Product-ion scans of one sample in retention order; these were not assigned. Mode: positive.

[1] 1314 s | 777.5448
133.0859 100
177.1122 32
184.0737 22
102.0671 13
117.0904 11
221.1388 9
131.0704 7
124.0807 6
613.7948 6
155.1001 5
671.7230 5
177.1823 5
228.0116 5
247.9140 5
561.9560 4
145.1381 4
307.0598 4
269.0444 4
265.1603 4

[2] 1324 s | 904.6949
887.8412 100
231.0893 33
289.3411 26
291.3185 20
407.4293 20
349.3304 14
233.1593 13
347.2328 12
541.5122 11
887.1280 11
857.2479 10
463.2798 10
581.4833 9
405.3735 8
787.0106 8
590.2024 8
866.0393 7
868.5485 7
425.5231 7
837.1573 6
465.4893 6
173.0905 6

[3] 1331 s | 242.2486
200.0784 100
225.2257 26
224.1583 22
196.2438 9
182.1008 9
199.0617 8
157.9660 8
210.2285 7
85.0394 7
133.1254 6
136.9934 5
206.2445 5
238.1490 4

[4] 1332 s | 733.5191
725.0795 100
613.1467 45
725.7267 24
341.9097 18
221.1734 16
313.3680 14
177.1285 12
357.4036 11
295.8289 11
716.8776 10
715.8499 10
184.0064 9
265.3044 7
681.2011 7
273.8721 7
703.3091 7
659.2920 6
628.0383 6
590.8879 6
407.8724 5
582.1445 5
363.6660 5

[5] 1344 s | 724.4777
690.6441 100
675.5976 97
692.5562 30
674.5800 27
647.6060 15
183.9695 10
520.5007 7
637.5665 5
707.6225 5

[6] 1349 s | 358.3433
341.2729 100
313.2522 46
340.2242 45
297.3678 40
298.2518 33
156.0493 21
272.0872 21
186.0919 21
302.3547 20
317.2796 16
272.9649 16
329.1953 14
246.8264 13
328.3292 12
299.0848 12
231.2090 11
323.1723 9
312.2732 8
338.2516 7
253.2662 7
303.0939 6
277.0041 6

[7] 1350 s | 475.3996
363.3332 100
321.3146 22
460.4683 19
403.4405 9
364.4269 7
209.1582 5

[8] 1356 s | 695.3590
677.6392 100
678.5685 71
625.3498 57
597.6897 56
423.4320 50
636.2314 48
571.6638 41
632.4730 38
660.5478 34
184.0880 31
651.3264 30
637.4099 29
549.6234 27
618.6617 26
662.6042 26
658.6954 25
639.5143 25
395.3384 24
601.6384 22
610.5486 22
199.1021 21
652.0768 21

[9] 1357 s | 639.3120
583.2488 100
527.1864 27
582.2458 22
639.3112 15
526.1839 14
394.0895 7
395.0923 6
393.0863 4

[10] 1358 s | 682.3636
581.2429 100
525.1805 40
393.0866 18
637.3060 13
337.0239 8
469.1172 5

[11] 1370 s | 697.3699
581.2426 100
637.3045 90
659.2854 19
525.1882 11
145.9570 5
534.4967 5
659.0107 5
605.3868 5
620.5499 5
475.9430 4
575.6265 4
661.0190 4
263.8784 4
404.4115 4
123.9380 4

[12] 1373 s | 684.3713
639.3119 100
583.2497 70
582.2462 26
638.3077 11
569.4006 10
359.0296 7
355.0698 6
527.1906 5
429.0878 5
341.0190 4

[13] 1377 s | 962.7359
945.8747 100
231.1454 60
289.2204 21
944.6208 19
405.4789 17
233.2426 14
347.2563 13
773.7907 13
291.2633 11
903.6356 10
660.4213 10
407.4660 9
349.4030 9
523.5797 9
599.4898 8
878.4172 7
637.5093 7
901.6512 7
900.5489 7
943.1454 6
657.7075 6
465.5010 6

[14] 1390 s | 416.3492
283.2583 100
399.4208 34
398.4775 33
331.1177 6
257.1527 5
353.4135 5
359.1244 5
328.1875 5

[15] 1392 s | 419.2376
297.1473 100
221.0764 47
116.9947 32
193.0431 20
219.0741 7
401.2103 7

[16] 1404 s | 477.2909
102.1276 100
128.9538 11
459.1453 6
456.4687 6
392.6766 5
254.2834 5
260.1670 5
207.0486 5
449.4187 5
192.2455 5
135.1196 5

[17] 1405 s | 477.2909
459.3410 100
460.3611 39
417.3836 31
431.4437 18
421.3046 18
441.5360 13
419.2783 9
357.3517 9
392.9383 8
452.2523 8
461.4900 7
389.4690 6
294.1539 6
364.3969 6
355.3744 5
373.2038 5
240.2646 5
376.3296 5
432.3451 5
361.2318 4
400.3679 4
445.4581 4

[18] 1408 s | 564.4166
480.4551 100
508.4739 45
481.4864 17
547.4446 7
546.5648 6
509.4556 5

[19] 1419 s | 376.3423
130.9710 100
112.9782 39
358.3437 13
83.0410 13
85.0502 8
111.1162 8
95.0792 7
293.3081 6
97.1143 6
163.1713 4
255.2747 4

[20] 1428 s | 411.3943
128.9533 100
95.0854 69
146.9386 56
249.2004 55
131.0930 54
128.0184 52
131.0625 50
239.8365 49

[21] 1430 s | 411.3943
393.3336 100
394.4068 60
351.3172 34
352.3511 20
375.4099 18
369.3349 14
365.2775 13
329.1486 13
221.1787 13
337.1886 12
225.1320 9
299.1093 9
327.1446 8
355.3531 8
326.1690 7
241.0830 7
402.8021 7
379.3660 7
368.1845 6
353.3890 6
185.0868 6
309.2619 6

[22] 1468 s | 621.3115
565.3669 100
566.4027 12
603.6277 5

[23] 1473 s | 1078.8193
1061.9259 100
1060.7228 19
291.2761 18
289.3475 17
347.2350 14
521.5847 12
231.2241 11
918.6860 11
405.4123 10
1005.4011 9
537.5815 8
288.7287 7
425.3337 7
307.2101 6
1002.1913 6
574.6186 5
367.3470 5
795.2783 5
803.7812 4
614.5652 4
1048.6831 4

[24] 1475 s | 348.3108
151.0264 100
152.0594 30
330.3488 28
89.0697 13
331.1237 12
288.2003 10
132.9637 10
345.6629 8
206.1749 7
180.1361 6
234.0694 6
154.1828 5
138.1440 5
260.2105 5
292.2172 5
304.1084 4
229.1329 4
305.1108 4
142.0689 4

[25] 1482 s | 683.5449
666.0502 100
429.1537 64
652.1961 26
598.4011 26
607.6443 20
626.5565 17
647.4517 17
610.6486 17
355.1433 16
609.5355 15
666.9301 15
638.3706 13
539.4260 13
341.0933 13
624.5615 12
620.6727 12
575.6508 11
491.5155 11
442.2435 11
630.4830 10
599.0807 10
625.4642 10

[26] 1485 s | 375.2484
301.2304 100
136.9044 24
357.4340 21
258.2963 20
245.2362 4
118.0848 4

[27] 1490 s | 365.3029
307.3318 100
305.2038 96
329.3592 72
309.3258 59
295.3002 40
96.9699 36
291.2980 32
281.2934 32
243.2560 31
123.1077 29
225.2672 29
318.3562 24
235.2838 22
251.3048 22
277.3094 22
95.1094 22
253.2288 20
299.3448 20
209.2459 20
125.1583 19
139.0747 18
333.3058 16

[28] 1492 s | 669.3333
369.1826 100
181.0262 50
613.2685 44
557.2059 39
313.1201 23
301.1562 21
245.0948 11
501.1435 8
283.1114 7
669.3352 5
184.0737 4
227.0466 4

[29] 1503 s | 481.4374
463.4467 100
464.4258 59
421.3211 28
423.3734 23
407.3922 15
465.5165 14
445.4677 14
393.4492 13
435.7247 10
309.2190 9
383.4518 9
437.5378 9
341.3854 9
365.3760 8
399.4274 8
363.3894 8
239.1310 7
472.8291 7
397.2975 7
351.3369 6
301.3336 6
370.4336 6

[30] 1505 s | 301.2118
245.1700 100
284.3224 67
269.3186 33
259.2044 31
296.3333 24
217.2092 21
271.3079 18
255.3016 16
137.0856 15
227.8657 14
161.0383 13
241.2034 13
231.1791 13
203.2510 13
257.2489 11
213.1410 11
215.1999 10
173.1986 8
227.1782 8
267.2491 7
260.1812 7
187.2259 6

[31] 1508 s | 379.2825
361.3719 100
334.3649 53
319.3070 39
362.3642 30
337.3409 14
323.3666 12
343.2933 10
320.3504 10
250.2355 8
370.9344 7
291.3488 7
351.3907 6
239.1884 5
321.3161 5
97.0641 5
283.2318 4
295.2986 4
338.3260 4

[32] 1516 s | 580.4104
496.4777 100
301.2236 29
524.5771 22
302.2704 11
439.4610 6
497.5812 5
562.6097 5
525.3885 4

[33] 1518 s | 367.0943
309.0162 100
349.3904 92
340.2490 31
122.9889 31
311.3074 21
151.1767 17
307.3245 13
165.1472 11
293.3369 10
109.1455 10
137.1154 9
205.2489 8
279.2906 7
255.2200 7
323.2971 6
350.3037 6
179.1950 6
197.2418 6
310.3649 5
267.3315 5
265.3129 5
207.2240 5

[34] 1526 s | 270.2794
252.2479 100
253.2773 68
228.0892 26
210.1645 19
234.1732 16
236.0920 11
68.9355 10
196.1587 9
88.0222 9
187.1655 9
127.0943 8
195.0938 8
242.2853 6
84.0696 6
110.0693 6
182.1625 5
158.1198 5
170.1321 4
194.2245 4

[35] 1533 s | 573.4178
555.6984 100
317.1026 50
515.5542 48
510.5961 39
513.4062 34
556.6703 25
537.4142 24
529.6376 22
564.8831 19
425.4033 14
528.6052 14
179.1619 13
295.0014 12
530.7628 12
366.9959 11
555.0184 11
383.4183 10
527.6104 9
552.1071 9
514.3233 9
399.4522 9
291.3562 9

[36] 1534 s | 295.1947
277.2455 100
193.2105 20
97.1272 19
123.1629 18
249.1877 16
151.0914 15
125.0995 14
278.2786 12
207.0544 12
137.0631 11
259.2617 11
199.2233 10
235.1805 9
253.2784 8
81.0327 7
237.2014 6
121.1119 6
169.1607 6
110.9521 6
135.0462 6
159.1860 5
109.1168 5

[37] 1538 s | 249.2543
132.0892 100
118.1565 30
231.2188 12
232.2292 5
207.1222 5
176.1177 4

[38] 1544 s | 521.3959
504.5012 100
503.4665 91
461.4100 41
463.4257 17
436.7971 15
462.3860 14
486.4615 13
433.6795 10
310.3656 9
151.1503 8
377.3935 6
476.3791 6
431.8127 5
277.2434 5
401.3185 5
427.2889 5
485.4871 5
379.3878 5
405.4317 5
243.8976 4
465.3706 4
457.5563 4

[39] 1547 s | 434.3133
416.3410 100
376.4096 80
417.3701 65
374.3624 33
323.0646 23
389.4170 23
178.0850 21
162.9909 21
415.3749 21
322.0299 19
319.1024 19
321.0462 17
377.3208 17
398.4353 17
390.2664 16
311.2528 16
361.4382 14
324.9665 14
417.9885 13
407.2271 13
295.2423 12
317.2924 10

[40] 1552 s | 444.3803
426.4285 100
427.4985 59
324.3609 35
384.4403 24
311.3622 22
428.2577 21
318.2948 19
385.3354 14
389.2924 14
302.2707 13
363.4323 13
414.8563 12
235.2690 12
283.1961 11
383.7079 11
201.1258 10
403.3178 9
429.2509 9
313.3398 9
123.0180 8
344.1663 8
387.2487 8

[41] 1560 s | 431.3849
244.1015 100
173.0960 33
228.1643 23
209.1225 16
163.1105 12
226.1471 10
191.0961 8
149.0557 7
198.1781 6
131.0092 5
95.0495 4

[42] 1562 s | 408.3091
267.1764 100
266.1730 90
250.1789 54
248.1623 54
249.1656 46
408.3075 32
268.1780 17
390.2985 16
178.1195 8
221.1769 8
164.1040 6
206.1518 6
150.0896 6

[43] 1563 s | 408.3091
250.1382 100
221.1266 90
266.1909 71
362.3217 65
249.1442 29
222.1243 22
363.2771 15
220.1600 15
248.1737 11
334.3430 7
390.4532 6
294.1342 6
267.1807 5

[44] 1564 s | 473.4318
455.4638 100
417.3226 85
456.4853 81
347.3824 30
244.0454 25
464.4936 21
413.4413 19
315.3484 19
465.4349 19
428.4229 17
361.2577 17
318.8625 16
311.3438 15
192.1008 15
385.2785 14
374.4296 13
331.8657 12
227.1428 12
439.4304 12
191.2137 12
403.3280 12
231.1197 11

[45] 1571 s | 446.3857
430.1340 100
429.2513 46
428.4173 33
355.2929 20
389.8894 15
403.1587 11
437.4035 10
373.3768 10
299.1658 9
444.5375 8
316.2045 8
342.1352 7
244.1146 7
129.0397 7
109.0839 6
307.1341 6
287.0477 6
185.0168 6
341.3457 6
386.4187 5
431.0914 5
388.2227 5

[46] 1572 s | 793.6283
608.7180 100
408.4326 96
606.7813 53
775.5773 49
735.7052 36
607.8131 29
266.1106 26
681.8875 25
705.6171 23
481.4606 19
673.5854 16
707.3204 16
421.2463 16
624.0207 15
778.7284 15
611.7292 15
652.8876 15
564.5311 14
648.4489 14
614.5264 14
619.2693 13
708.3765 12

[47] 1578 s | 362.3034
345.3685 100
344.2919 45
299.2666 41
303.2963 29
265.2061 28
317.1140 22
327.2028 20
339.2809 18
307.1630 18
260.2078 18
319.3463 17
231.0930 16
302.1854 14
221.2226 14
141.1605 14
218.2673 8
326.3508 8
247.1283 8
151.0428 8
153.0455 8
276.2249 8
286.3528 7

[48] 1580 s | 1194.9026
1177.7725 100
893.0140 33
347.3470 27
912.8499 26
1110.1615 24
483.5331 18
309.3250 17
941.1976 12
1064.7843 12
597.8552 10
1134.4490 9
1092.2961 9
1091.1980 7
349.2842 6
755.6159 6
407.4988 5
657.0886 5

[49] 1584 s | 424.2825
407.3619 100
237.1226 28
266.1358 14
388.3174 7
378.4041 5

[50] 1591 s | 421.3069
376.3682 100
403.3619 75
361.2614 17
358.3345 16
404.2915 10
363.2450 7
193.0227 6
385.4089 6
365.2177 6
239.1927 4

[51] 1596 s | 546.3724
487.3816 100
529.5864 81
528.5967 29
461.3303 24
486.3086 13
352.4151 11
527.4983 10
490.4268 9
511.4313 8
483.2505 7
462.0911 7
444.3922 7
488.4457 7
397.3405 6
514.5922 6
459.4345 6
446.4383 5
424.4361 5
151.1554 5
322.3333 4
502.3342 4
285.1109 4

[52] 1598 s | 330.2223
270.2433 100
128.9538 46
98.9839 29
244.9317 19
198.0827 19
227.1993 18
231.7418 16
285.1913 16
306.8720 15
146.9319 15

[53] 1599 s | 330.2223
270.3119 100
253.1176 28
254.1371 23
313.2904 19
244.9384 17
148.1051 14
272.2414 13
255.1974 12
285.1345 12
284.3194 9
321.7976 9
217.0037 7
197.1625 7
144.9879 6
231.0696 5
295.1045 5
271.0566 5
286.0314 5
134.9783 4
124.9844 4

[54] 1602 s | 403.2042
347.1824 100
385.4233 29
329.2834 24
359.4135 5
348.2320 5
386.4254 5
343.3554 5
284.3511 5
273.2812 4
344.2594 4
384.4196 4

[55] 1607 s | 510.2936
449.2409 100
510.2931 98
167.9798 48
426.3118 22
291.1944 11
104.1069 8
384.2282 7
467.2527 6

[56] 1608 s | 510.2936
449.3129 100
426.4485 16
493.5190 11
492.5013 10
167.9354 8
450.4267 6
384.3632 5

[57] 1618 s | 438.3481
421.3834 100
420.3897 96
379.3587 21
340.3427 18
382.2807 16
314.3395 13
378.3276 12
383.2839 12
402.3040 10
284.1451 9
375.4431 8
346.4118 8
410.9267 8
351.3908 7
414.1198 7
296.3705 7
251.0407 7
423.6914 6
352.1952 6
308.3701 6
223.1469 6
294.1819 6

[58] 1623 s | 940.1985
566.2107 100
584.2045 53
340.0288 19
923.5314 13
585.5031 7
855.7682 7
853.7225 6
921.8016 5

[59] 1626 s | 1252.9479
1236.0018 100
407.2335 62
289.2325 35
1094.7161 30
1169.1648 21
864.7525 19
715.7482 14
1027.6926 13
347.3226 12
672.5924 11
896.3508 11
405.4150 9
599.4586 8
811.7772 7
774.2676 6
541.4749 5
800.5414 5
813.8722 4

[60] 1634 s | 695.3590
677.7423 100
594.5143 97
637.6741 48
684.7683 47
658.6000 32
610.4514 29
634.5903 26
651.0616 25
635.6995 24
595.5864 23
597.5745 23
639.5926 23
264.7562 22
507.5118 21
374.7199 20
676.7083 20
678.6887 18
184.0779 17
534.3925 16
229.0411 15
614.9312 15
575.5383 15

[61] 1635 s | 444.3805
426.4221 100
427.3191 92
429.0546 59
388.3031 54
325.2987 45
381.1904 41
387.3088 26
318.2492 24
386.2369 21
399.4271 19
384.2496 17
224.1793 17
385.4460 17
309.0003 16
279.2872 14
233.0961 13
238.2045 11
317.2215 10
282.1377 10
298.3468 10
153.0270 9
406.0783 9

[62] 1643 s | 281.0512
263.2821 100
235.2074 17
245.2874 15
168.9500 13
225.0011 11
207.1063 10
109.1084 10
221.2676 9
165.2006 7
83.0672 7
81.1048 6
125.1499 5
181.1378 4

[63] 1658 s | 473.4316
455.4304 100
417.3601 71
415.5052 21
456.4914 21
416.3493 20
431.4054 14
438.3311 14
347.2988 12
244.2522 12
443.0924 11
413.2843 11
369.2896 9
362.2607 9
279.1367 9
225.2424 9
228.1764 9
324.3911 8
307.3270 8
411.3637 8
427.9123 8
289.2010 8
291.7648 7

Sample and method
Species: Homo sapiens
Acquired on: LTQ Orbitrap Velos
Study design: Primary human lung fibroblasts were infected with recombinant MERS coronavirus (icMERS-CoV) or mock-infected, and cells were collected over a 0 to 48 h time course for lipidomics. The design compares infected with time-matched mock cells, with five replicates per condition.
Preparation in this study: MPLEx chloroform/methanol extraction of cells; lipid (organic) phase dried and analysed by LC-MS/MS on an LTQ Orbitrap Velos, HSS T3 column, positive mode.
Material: primary lung fibroblasts
Treatment: icMERS-CoV infection
Time: 24 h
Method: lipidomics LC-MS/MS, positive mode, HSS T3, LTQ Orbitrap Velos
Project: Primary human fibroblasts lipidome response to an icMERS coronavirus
